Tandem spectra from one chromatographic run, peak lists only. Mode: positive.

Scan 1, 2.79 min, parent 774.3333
other peaks [below 25%]: 157.0443	173.9677	230.9894	324.6589	331.1064	375.9167	404.4349	461.0479	462.2218	545.2969	634.8633	683.5426
main peaks [above 25% of base peak]: 460.2214	461.2206

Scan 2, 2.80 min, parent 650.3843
other peaks [below 25%]: 211.1452	223.2103	330.0498	338.1096	376.3948	395.3007	407.1782	446.9687	496.4027	514.9854	545.3192	576.2321	650.3865
main peaks [above 25% of base peak]: 337.1064

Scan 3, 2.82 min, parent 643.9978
main peaks [above 25% of base peak]: 202.9615	267.1927	267.9971	401.8989	486.1093	518.9233	535.9487	545.8260	571.1736	591.1505	601.1275	635.6234	641.3835	641.5081

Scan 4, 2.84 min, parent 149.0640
other peaks [below 25%]: 77.0359	91.0589	105.0324	106.0404	107.0393	114.0216	120.0270	133.9648	138.0287
main peaks [above 25% of base peak]: 149.0603

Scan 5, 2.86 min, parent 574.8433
other peaks [below 25%]: 183.1464	211.1297	225.0783	314.1837	363.2245	409.2416	431.2411	434.0704	494.8006	518.2934	565.8035	572.0209	572.9108
main peaks [above 25% of base peak]: 574.8444

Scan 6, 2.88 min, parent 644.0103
other peaks [below 25%]: 198.1459	200.0941	206.0399	216.1502	226.1159	269.9273	363.9200	378.9448	381.9968	439.9655	596.9465	604.7811	641.0060
main peaks [above 25% of base peak]: 644.0104

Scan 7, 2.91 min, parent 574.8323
other peaks [below 25%]: 183.1554	312.2083	365.1341	387.0386	469.7736	470.2699	530.3239
main peaks [above 25% of base peak]: 195.1064	211.1388	215.1420	300.1909	337.1049	409.2449	431.2373

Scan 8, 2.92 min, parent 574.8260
main peaks [above 25% of base peak]: 118.0814	197.1227	211.1489	255.0438	299.0062	301.0526	307.2083	337.1000	338.0556	362.7205	396.9016	409.2437	518.2961	525.0934

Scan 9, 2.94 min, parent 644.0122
other peaks [below 25%]: 138.0528	202.0557	220.0218	228.7854	308.9986	337.1030	351.9991	382.1643	412.0447	477.1491	493.5379	592.2153	641.5013
main peaks [above 25% of base peak]: 644.0131

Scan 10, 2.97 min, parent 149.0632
other peaks [below 25%]: 132.0052
main peaks [above 25% of base peak]: 77.0381	104.0096	104.9504	105.0331	106.0418	130.0621	134.0496

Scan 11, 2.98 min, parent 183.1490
other peaks [below 25%]: 83.0495	125.0352	141.9619	142.9666	158.1413	160.0902	161.1001	162.0079	162.1047	179.1080	180.1114
main peaks [above 25% of base peak]: 156.1380	159.9703	183.1516

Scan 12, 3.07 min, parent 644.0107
other peaks [below 25%]: 119.0468	195.0675	287.1245	322.1747	351.0080	474.2262	524.1722	544.1512	593.6077	602.0116	641.5181	642.3376	642.4877
main peaks [above 25% of base peak]: 644.0087

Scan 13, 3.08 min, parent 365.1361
other peaks [below 25%]: 124.9875	130.0852	133.0934	166.0498	177.0032	185.0461	208.1313	249.0631	285.0646	290.1190	339.2237	351.7010	355.0997
main peaks [above 25% of base peak]: 365.1328

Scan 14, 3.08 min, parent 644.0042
other peaks [below 25%]: 198.0016	209.0532	319.1201	332.1147	338.1116	394.1172	485.2778	501.9809	523.1390	602.0297	635.2006	641.0131	641.5036
main peaks [above 25% of base peak]: 644.0091

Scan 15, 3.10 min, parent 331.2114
other peaks [below 25%]: 105.0317	147.0465	149.0279	150.0654	151.1012	205.0090	211.0075	233.1319	297.2054	313.1754	329.1578	329.1993
main peaks [above 25% of base peak]: 149.0605	331.2097

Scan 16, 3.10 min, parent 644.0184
other peaks [below 25%]: 195.0249	213.1272	214.1034	237.0154	248.9601	305.2084	308.1093	333.1515	337.0948	403.8525	433.5143	475.2709	602.0208
main peaks [above 25% of base peak]: 644.0170

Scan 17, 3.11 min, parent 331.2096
other peaks [below 25%]: 86.0946	87.0416	105.0338	135.1175	150.0628	151.1078	170.1326	236.9689	279.1091	285.0738	314.1150	329.1891
main peaks [above 25% of base peak]: 149.0593	331.2081

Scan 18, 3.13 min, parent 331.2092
other peaks [below 25%]: 105.0359	106.0326	150.0613	209.0664	211.1443	212.0983	214.1411	274.1752	276.1424	323.9233	324.9703	329.1918
main peaks [above 25% of base peak]: 149.0597	331.2080

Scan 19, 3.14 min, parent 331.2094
other peaks [below 25%]: 105.0325	148.9851	150.0631	163.0840	189.9881	197.0155	197.0978	256.9818	263.0248	289.0500	311.0639	329.1920
main peaks [above 25% of base peak]: 149.0596	331.2089

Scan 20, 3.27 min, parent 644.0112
other peaks [below 25%]: 151.0786	162.0642	163.0409	271.0352	281.9695	321.1956	391.0268	502.9593	542.5905	545.1860	582.9511	602.0046	640.9944
main peaks [above 25% of base peak]: 644.0154

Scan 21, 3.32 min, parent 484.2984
other peaks [below 25%]: 110.0688	142.1258	156.0739	169.1339	183.1484	321.1941	321.6787	337.1013	403.2592	458.0245	467.2926	474.9461	482.2877
main peaks [above 25% of base peak]: 484.2992

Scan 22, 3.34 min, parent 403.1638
other peaks [below 25%]: 162.0605	179.0134	228.0514	322.8701	332.9437	356.9970	357.0393	358.0097	381.7076	382.0259	382.2068	391.1523	401.0866
main peaks [above 25% of base peak]: 403.1625

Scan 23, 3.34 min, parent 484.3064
other peaks [below 25%]: 86.0942	110.0677	156.0796	183.1434	219.1260	295.1544	321.1928	321.7041	337.1024	363.2211	420.3007	438.2936	455.0088
main peaks [above 25% of base peak]: 484.2999

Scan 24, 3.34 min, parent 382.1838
other peaks [below 25%]: 119.0471	148.0500	159.0116	177.0114	189.0562	209.0592	236.1474	252.0082	253.1048	254.0025	283.1471	310.1162
main peaks [above 25% of base peak]: 147.0453	235.1426

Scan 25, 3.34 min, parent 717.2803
other peaks [below 25%]: 119.0502	147.0448	168.9528	178.0660	337.1001	392.9057	398.0270	404.1714	477.0063	565.2251	585.6909	633.1522	715.3530
main peaks [above 25% of base peak]: 403.1645

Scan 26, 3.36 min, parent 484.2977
main peaks [above 25% of base peak]: 110.0734	139.1132	156.0793	173.1279	183.1403	211.1499	337.0944	353.1914	359.1341	407.5009	438.2997	449.2533	450.2682	457.5221

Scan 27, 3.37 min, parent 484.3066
other peaks [below 25%]: 86.0962	98.0568	110.0709	156.0724	195.1117	196.1177	273.0355	302.1833	356.9609	391.2232	438.2986	441.1959	481.7635
main peaks [above 25% of base peak]: 484.3011

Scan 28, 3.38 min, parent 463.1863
other peaks [below 25%]: 175.1197	211.1497	224.0466	229.0819	272.0305	299.1377	320.1451	364.8860	391.0031	397.8760	415.9809	416.0907	460.3368
main peaks [above 25% of base peak]: 463.1842

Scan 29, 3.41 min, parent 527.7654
other peaks [below 25%]: 91.0414	109.0999	164.0669	229.0259	308.2997	335.0799	389.0312	413.9632	414.3421	445.1472	494.9430	515.7833	524.8959
main peaks [above 25% of base peak]: 527.7619

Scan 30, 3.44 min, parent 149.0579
other peaks [below 25%]: 98.9743	105.0344	132.0038
main peaks [above 25% of base peak]: 149.0600

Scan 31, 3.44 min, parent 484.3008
other peaks [below 25%]: 86.0964	110.0741	156.0771	183.1592	294.1844	321.1916	337.0725	338.1096	396.9095	438.3048	457.5227	466.3042	482.2556
main peaks [above 25% of base peak]: 484.3015

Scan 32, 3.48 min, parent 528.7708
other peaks [below 25%]: 97.0310	133.0462	145.0453	161.1375	177.0551	325.1329	331.9175	416.2850	416.3504	457.2134	519.7698	520.2625	525.6597
main peaks [above 25% of base peak]: 528.7737

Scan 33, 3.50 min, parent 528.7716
other peaks [below 25%]: 161.1358	163.0594	177.0574	197.1323	255.2083	295.1049	410.9544	412.2224	416.3531	417.3488	457.2115	457.7093	519.7595
main peaks [above 25% of base peak]: 528.7708

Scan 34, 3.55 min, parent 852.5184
other peaks [below 25%]: 167.0766	233.0827	292.2077	314.1728	467.0342	486.9567	488.9377	572.5404	622.0346	706.4602	708.4245	722.4462	824.6157
main peaks [above 25% of base peak]: 852.5163

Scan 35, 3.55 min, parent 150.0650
other peaks [below 25%]: 91.0560	106.0378	109.0727	110.0099	123.0901	150.0617
main peaks [above 25% of base peak]: 105.0342

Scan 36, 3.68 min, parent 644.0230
other peaks [below 25%]: 169.1296	221.0432	234.1616	245.9488	316.9992	341.0429	361.0223	457.8405	493.7919	503.1752	530.1809	585.7704	641.9045
main peaks [above 25% of base peak]: 644.0167

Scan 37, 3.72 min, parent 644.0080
other peaks [below 25%]: 186.0508	205.0830	248.9422	285.0552	316.1461	366.1497	393.9790	397.3058	415.0279	495.7094	533.4911	626.2542	641.1039
main peaks [above 25% of base peak]: 644.0164

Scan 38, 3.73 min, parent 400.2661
other peaks [below 25%]: 119.0012	119.9216	121.1087	151.1498	240.9850	259.0087	284.9254	334.9972	356.0072	357.0065	366.9946	382.0292	397.0423
main peaks [above 25% of base peak]: 400.2700

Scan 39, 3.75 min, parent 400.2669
other peaks [below 25%]: 119.0359	124.0778	151.1478	247.1190	247.8229	281.0741	290.9929	319.9291	328.0319	338.1001	338.6834	356.9851	358.2303
main peaks [above 25% of base peak]: 400.2699

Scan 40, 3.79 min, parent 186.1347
other peaks [below 25%]: 84.0877	93.0381	127.0910	129.0911	134.0117	136.9508	145.1107	157.9531	162.0091	162.9689	163.0036
main peaks [above 25% of base peak]: 163.1159	181.1255	186.1307

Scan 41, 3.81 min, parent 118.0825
main peaks [above 25% of base peak]: 113.0249

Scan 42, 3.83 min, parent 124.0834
other peaks [below 25%]: 84.0421	84.9588
main peaks [above 25% of base peak]: 124.0865

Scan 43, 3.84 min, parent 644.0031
main peaks [above 25% of base peak]: 125.0358	168.8962	253.0031	301.0280	307.9983	324.1368	334.0950	376.0506	409.2448	438.1211	544.1223	573.3057	613.9012	642.2841

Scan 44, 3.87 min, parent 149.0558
other peaks [below 25%]: 105.0336	106.0359	122.0227
main peaks [above 25% of base peak]: 149.0592

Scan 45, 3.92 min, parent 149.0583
other peaks [below 25%]: 105.0094	106.0316	111.0187	112.0751	115.0533	125.0369	129.9490	130.0098	130.0885	143.0272	147.0034
main peaks [above 25% of base peak]: 105.0357	149.0602

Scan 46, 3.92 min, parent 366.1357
other peaks [below 25%]: 222.0818	231.0970	315.9890	348.0733
main peaks [above 25% of base peak]: 99.0776	117.0983	228.9027	291.0006	292.0674	292.8905	340.9064	349.1913	363.4431	366.1360

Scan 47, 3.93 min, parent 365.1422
main peaks [above 25% of base peak]: 86.0951	125.0308	130.0517	158.0892	189.0441	197.0633	224.0516	244.1039	271.1302	287.6873	316.1321	331.7786	334.6534	337.1981

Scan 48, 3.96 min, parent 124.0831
other peaks [below 25%]: 84.0452	97.0768	107.0651	113.0343	114.0326
main peaks [above 25% of base peak]: 124.0868

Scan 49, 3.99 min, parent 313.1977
other peaks [below 25%]: 85.0280	105.0413	137.0497	151.1106	165.0061	169.0873	198.0206	213.1032	227.0023	284.9389	285.0841	288.0936	311.2666
main peaks [above 25% of base peak]: 149.0603

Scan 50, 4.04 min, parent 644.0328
main peaks [above 25% of base peak]: 98.0593	281.1439	291.1158	298.9384	324.0895	346.8848	444.6581	460.7814	546.7307	562.1711	601.2969	622.2244	641.7281	642.0077

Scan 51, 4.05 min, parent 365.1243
main peaks [above 25% of base peak]: 81.0613	109.9346	133.0948	144.0389	176.9055	206.0701	227.0402	250.1848	260.0961	287.1302	319.0231	327.9510	334.6667	335.1938

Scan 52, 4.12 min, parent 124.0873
other peaks [below 25%]: 83.0612
main peaks [above 25% of base peak]: 124.0875

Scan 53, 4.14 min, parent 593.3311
other peaks [below 25%]: 100.9468	190.0804	237.1642	337.0964	343.1647	372.2426	386.3133	389.0770	431.2826	466.2282	504.1883	590.3040	591.3210
main peaks [above 25% of base peak]: 593.3272

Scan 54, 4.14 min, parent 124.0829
other peaks [below 25%]: 84.0440
main peaks [above 25% of base peak]: 124.0863

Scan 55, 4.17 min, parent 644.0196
other peaks [below 25%]: 121.1008	145.0318	177.0515	186.1376	221.1025	263.0798	378.2977	483.2666	539.4183	593.3762	607.2432	622.0112	624.4703
main peaks [above 25% of base peak]: 644.0113

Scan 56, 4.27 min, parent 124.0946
main peaks [above 25% of base peak]: 79.0555	84.0460	113.9501

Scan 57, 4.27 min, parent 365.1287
main peaks [above 25% of base peak]: 149.0171	152.1141	179.1210	208.1026	229.1425	235.1120	261.1662	271.9876	284.9144	297.1046	310.0405	312.0500	337.2083	341.9980

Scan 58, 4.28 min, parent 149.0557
other peaks [below 25%]: 95.0385	98.9874	104.0074	105.0327	120.0240	122.0054	126.9699	127.0209	131.9987	133.0310
main peaks [above 25% of base peak]: 149.0588

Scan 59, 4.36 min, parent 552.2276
other peaks [below 25%]: 108.0978	345.1786	349.0716	396.2328	408.0731	431.2500	432.2414	493.1941	512.2087	530.2126	542.3387
main peaks [above 25% of base peak]: 413.2371	511.2087	529.2137

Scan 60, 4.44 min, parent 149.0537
other peaks [below 25%]: 90.9037	107.0504	130.0082	130.0813	131.0030	131.9296
main peaks [above 25% of base peak]: 105.0332	106.0365

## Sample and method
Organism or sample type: Homo sapiens
Mass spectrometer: impact
Study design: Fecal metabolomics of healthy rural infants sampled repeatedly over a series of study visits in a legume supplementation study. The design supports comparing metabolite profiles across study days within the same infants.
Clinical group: healthy
Material: feces
Time: day 12
Method: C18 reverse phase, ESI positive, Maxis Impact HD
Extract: ethanol-water (9:1)
Title: Malawi Legume Study
Keywords: Stool, metabolomics
